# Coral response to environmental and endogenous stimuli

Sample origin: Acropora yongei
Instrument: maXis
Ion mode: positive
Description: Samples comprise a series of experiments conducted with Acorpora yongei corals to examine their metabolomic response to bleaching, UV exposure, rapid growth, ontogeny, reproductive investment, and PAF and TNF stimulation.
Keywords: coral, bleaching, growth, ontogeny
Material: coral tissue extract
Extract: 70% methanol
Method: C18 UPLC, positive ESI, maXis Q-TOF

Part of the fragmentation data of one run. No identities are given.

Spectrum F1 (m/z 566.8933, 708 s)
226.950:100 158.964:73 294.940:10 227.947:8 564.404:8 310.312:7 280.148:7 361.151:6 159.965:6 246.874:6

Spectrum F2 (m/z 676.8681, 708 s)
200.949:100 226.953:30 336.926:24 158.959:16 430.917:12 609.356:11 673.519:11 317.902:10 292.966:9 288.166:9

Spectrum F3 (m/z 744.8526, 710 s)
200.953:100 336.926:91 226.951:74 362.923:35 334.042:21 472.913:21 406.841:20 650.847:19 219.101:17 354.893:15

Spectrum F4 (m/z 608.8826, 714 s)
200.953:100 336.927:16 268.946:15 226.950:14 227.959:11 249.198:11 431.181:11 135.004:11 333.952:11 494.280:11

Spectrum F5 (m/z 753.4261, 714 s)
685.436:100 686.443:60 226.954:48 216.929:25 711.362:20 688.465:20 709.392:18 710.398:17 393.297:16 687.428:16

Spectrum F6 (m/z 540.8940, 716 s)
200.952:100 226.952:35 158.966:30 201.963:15 353.192:14 336.920:13 176.972:13 311.192:13 382.259:12 135.002:12

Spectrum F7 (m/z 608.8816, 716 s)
200.951:100 226.951:33 336.925:18 205.123:16 430.934:15 107.965:14 265.963:14 577.355:13 201.957:13 292.152:13

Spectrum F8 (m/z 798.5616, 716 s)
136.111:100 226.951:31 362.919:26 685.437:16 725.980:11 135.104:11 430.920:11 740.584:10 336.928:10 600.853:10

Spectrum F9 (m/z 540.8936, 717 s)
200.951:100 158.963:24 129.986:15 202.957:15 135.001:14 254.283:13 252.964:12 445.400:12 516.338:12 379.253:11

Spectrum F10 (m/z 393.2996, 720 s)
234.115:100 149.028:95 333.167:95 391.283:93 335.219:82 125.103:77 263.119:77 319.222:67 337.156:67 303.227:65

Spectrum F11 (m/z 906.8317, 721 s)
226.952:100 362.929:79 430.913:60 498.904:44 431.939:19 255.929:16 245.094:14 902.562:14 566.881:14 266.966:14

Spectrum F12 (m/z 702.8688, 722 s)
226.952:100 294.943:40 362.926:24 158.962:12 227.956:8 135.000:7 378.232:7 274.894:7 662.344:7 216.927:6

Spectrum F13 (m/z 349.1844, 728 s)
349.185:100 232.064:19 109.098:17 347.173:16 216.995:16 213.012:14 137.988:12 165.050:11 293.230:9

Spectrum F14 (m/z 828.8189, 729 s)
226.954:100 362.931:54 488.871:33 352.900:29 420.878:28 430.923:28 828.809:23 353.921:22 489.892:20 218.913:17

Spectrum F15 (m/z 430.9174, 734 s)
158.964:100 226.947:61 311.302:18 428.269:13 90.976:12 161.095:10 317.210:10 159.966:10 428.322:10 312.299:10

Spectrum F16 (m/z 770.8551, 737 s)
226.951:100 430.913:46 362.928:35 294.937:26 227.952:18 184.075:15 363.938:14 566.922:11 704.444:11 606.836:10

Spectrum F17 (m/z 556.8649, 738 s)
216.921:100 158.964:66 226.952:63 218.919:46 200.953:43 107.966:23 554.388:23 217.079:22 148.980:22 159.028:22

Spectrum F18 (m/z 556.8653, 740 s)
216.923:100 158.964:43 226.955:33 200.951:18 129.988:17 434.898:16 217.936:14 305.049:13 201.961:13 218.923:13

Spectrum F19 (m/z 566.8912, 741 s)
226.951:100 158.963:72 294.940:14 534.349:8 176.976:7 497.305:7 208.953:6 227.951:6 123.043:6 238.904:6

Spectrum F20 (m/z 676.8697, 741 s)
336.927:100 200.952:72 404.915:58 472.906:43 540.885:32 226.947:30 337.931:24 338.936:21 362.917:18 243.942:18

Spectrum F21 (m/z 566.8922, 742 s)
226.952:100 158.964:67 362.935:18 226.995:12 181.081:10 216.918:9 294.941:9 228.955:9 254.113:9 227.954:8

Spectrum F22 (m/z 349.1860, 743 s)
349.182:100 347.159:14 277.146:12 331.146:12 203.046:11 230.067:10 333.762:9 347.254:9

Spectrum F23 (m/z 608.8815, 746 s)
200.952:100 226.956:33 336.933:13 158.963:12 237.105:10 483.174:9 132.987:8 156.950:8 294.936:8 216.915:8

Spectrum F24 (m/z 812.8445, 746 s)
150.127:100 404.917:65 472.904:53 540.887:48 336.926:45 608.880:36 810.002:21 151.137:18 476.278:18 158.958:17

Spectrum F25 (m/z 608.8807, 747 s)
200.952:100 226.950:25 158.965:21 201.959:17 134.100:15 207.096:15 337.938:14 560.879:13 134.998:11 367.176:11

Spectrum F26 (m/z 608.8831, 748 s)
200.952:100 226.954:26 268.939:11 383.176:8 294.939:8 90.979:7 261.143:7 266.958:7 135.006:7 400.970:7

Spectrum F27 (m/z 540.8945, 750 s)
200.955:100 132.985:23 201.961:22 135.000:21 540.888:19 270.966:15 237.142:15 173.079:15 226.953:14 255.934:13

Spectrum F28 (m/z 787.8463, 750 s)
226.953:100 243.945:26 310.932:21 447.907:19 352.888:16 362.927:15 158.962:14 351.222:14 379.927:13 574.387:13

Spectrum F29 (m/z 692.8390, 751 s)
226.951:100 216.923:65 158.963:39 294.939:29 200.955:28 218.917:27 472.902:21 336.929:19 410.852:16 352.893:16

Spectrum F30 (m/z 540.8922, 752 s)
200.952:100 158.969:22 129.989:14 150.125:14 267.974:14 268.939:11 506.754:11 537.582:11 538.290:11 409.302:11

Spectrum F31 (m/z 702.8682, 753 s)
226.951:100 362.923:29 294.937:24 158.962:15 430.916:14 227.958:11 498.905:7 228.956:7 557.535:7 417.934:6

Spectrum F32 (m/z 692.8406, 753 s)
420.885:100 226.951:65 352.901:36 362.925:35 216.926:34 422.885:29 421.892:22 425.260:19 337.948:18 490.920:17

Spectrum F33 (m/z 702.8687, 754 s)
226.950:100 158.962:21 362.924:17 294.936:15 430.910:10 227.963:8 352.892:8 451.875:5 459.898:5 439.862:5

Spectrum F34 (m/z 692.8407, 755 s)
226.950:100 216.920:43 158.962:19 404.902:19 218.916:18 200.950:15 336.932:14 362.919:13 352.893:13 265.962:13

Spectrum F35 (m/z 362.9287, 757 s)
158.962:100 226.947:52 240.053:31 230.062:26 90.978:25 232.061:25 242.054:22 243.126:21 109.064:20 243.048:19

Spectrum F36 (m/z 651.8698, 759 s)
226.949:100 270.976:29 243.938:24 158.968:21 218.934:16 242.892:16 242.941:16 447.906:16 173.082:16 205.190:15

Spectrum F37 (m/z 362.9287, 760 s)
158.964:100 123.080:48 226.950:44 242.052:41 230.055:37 240.059:34 90.976:32 179.141:30 217.039:30 241.066:29

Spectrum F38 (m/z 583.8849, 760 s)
226.951:100 158.964:61 294.944:43 362.921:31 242.926:29 311.928:28 243.944:27 310.910:25 244.975:20 179.036:18

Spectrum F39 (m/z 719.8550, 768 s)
226.949:100 310.929:26 243.942:23 472.904:21 158.959:17 336.923:16 265.959:15 379.906:15 179.069:15 404.907:15

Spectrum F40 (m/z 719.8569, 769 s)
226.949:100 336.921:53 378.912:31 362.930:21 200.950:20 276.889:19 430.927:19 294.932:18 430.958:18 311.925:17

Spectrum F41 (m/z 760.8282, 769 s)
226.951:100 158.965:43 216.924:32 362.913:29 352.901:29 284.914:25 200.952:24 430.915:24 420.880:20 483.022:20

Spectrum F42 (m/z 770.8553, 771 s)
226.953:100 430.913:49 362.929:44 294.942:24 566.883:14 362.970:13 498.910:13 431.916:13 158.960:11 363.930:10

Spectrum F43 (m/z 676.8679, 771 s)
336.928:100 404.913:60 200.953:43 226.951:43 265.959:30 339.048:22 475.953:18 294.953:18 362.919:16 401.941:16

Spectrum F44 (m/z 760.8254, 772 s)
226.952:100 352.900:44 200.954:41 158.964:33 216.922:25 420.887:22 404.916:20 218.918:20 354.896:16 472.906:15

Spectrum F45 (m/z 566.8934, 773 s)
226.951:100 158.964:47 227.953:13 228.962:8 294.937:7 178.105:6 499.294:5 496.182:5 565.371:5 159.969:5

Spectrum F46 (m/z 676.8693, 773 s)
336.927:100 404.917:51 200.953:46 472.902:33 226.953:31 540.881:26 265.964:21 362.936:19 242.922:15 405.009:15

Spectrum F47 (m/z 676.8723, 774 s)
336.928:100 472.900:59 200.952:53 226.948:40 268.939:34 404.914:26 294.937:23 407.293:21 430.916:20 158.965:17

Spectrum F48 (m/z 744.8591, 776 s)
336.924:100 404.914:91 226.948:64 472.897:55 200.950:46 158.958:34 473.911:29 540.880:28 588.901:23 742.709:23

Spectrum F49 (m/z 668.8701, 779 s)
226.949:100 362.924:41 326.894:33 379.904:30 336.926:23 430.908:22 394.883:20 201.115:19 294.930:18 158.959:17

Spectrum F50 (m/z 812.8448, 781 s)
472.906:100 226.951:54 404.916:54 150.131:49 540.895:45 469.923:28 336.930:24 473.905:24 363.254:22 158.965:21

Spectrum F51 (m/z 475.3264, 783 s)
475.326:100 200.951:42 243.948:13 345.287:12 273.053:11 231.064:10 301.151:10 203.035:10 280.306:10 429.289:10

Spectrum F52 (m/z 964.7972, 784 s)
226.952:100 420.881:38 558.864:24 556.863:22 227.953:17 954.720:17 760.816:16 490.877:16 626.829:15 265.957:15

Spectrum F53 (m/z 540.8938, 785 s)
200.954:100 226.951:14 135.007:13 158.963:11 268.945:10 174.957:8 200.833:8 350.154:7 509.287:7 336.925:7

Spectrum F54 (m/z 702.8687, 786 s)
226.952:100 362.927:27 294.938:16 430.916:16 158.965:13

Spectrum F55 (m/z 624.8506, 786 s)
226.951:100 352.899:62 420.887:47 608.874:38 158.965:31 294.944:29 362.925:29 353.903:27 462.873:26 218.919:25

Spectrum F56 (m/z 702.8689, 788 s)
226.950:100 362.924:37 430.911:13 294.938:13 158.962:10 227.954:7

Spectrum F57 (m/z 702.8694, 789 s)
226.951:100 362.928:35 294.939:17 430.911:12 158.962:8

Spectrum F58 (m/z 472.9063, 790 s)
200.955:100 226.953:44 158.962:42 174.958:35 161.020:28 135.051:27 227.947:25 274.849:24 200.888:23 383.008:23

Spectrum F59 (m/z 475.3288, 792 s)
475.325:100 158.963:11 204.964:7 211.095:7 248.952:6 200.956:6 272.928:6 377.849:6 337.886:6 272.888:5

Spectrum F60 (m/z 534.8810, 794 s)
262.922:100 420.794:23 478.302:20 311.923:20 158.967:19 330.914:18 194.935:17 226.955:16 448.919:16 220.938:16

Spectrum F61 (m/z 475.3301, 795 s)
304.892:100 274.924:66 200.062:61 473.346:59 232.931:57 404.860:57 416.325:57 206.926:53 461.258:53 292.896:50

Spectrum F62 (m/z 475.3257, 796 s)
475.322:100 387.139:14 377.180:13 165.060:12 376.870:12 470.942:12 274.901:12 152.949:12 256.912:12 298.893:11
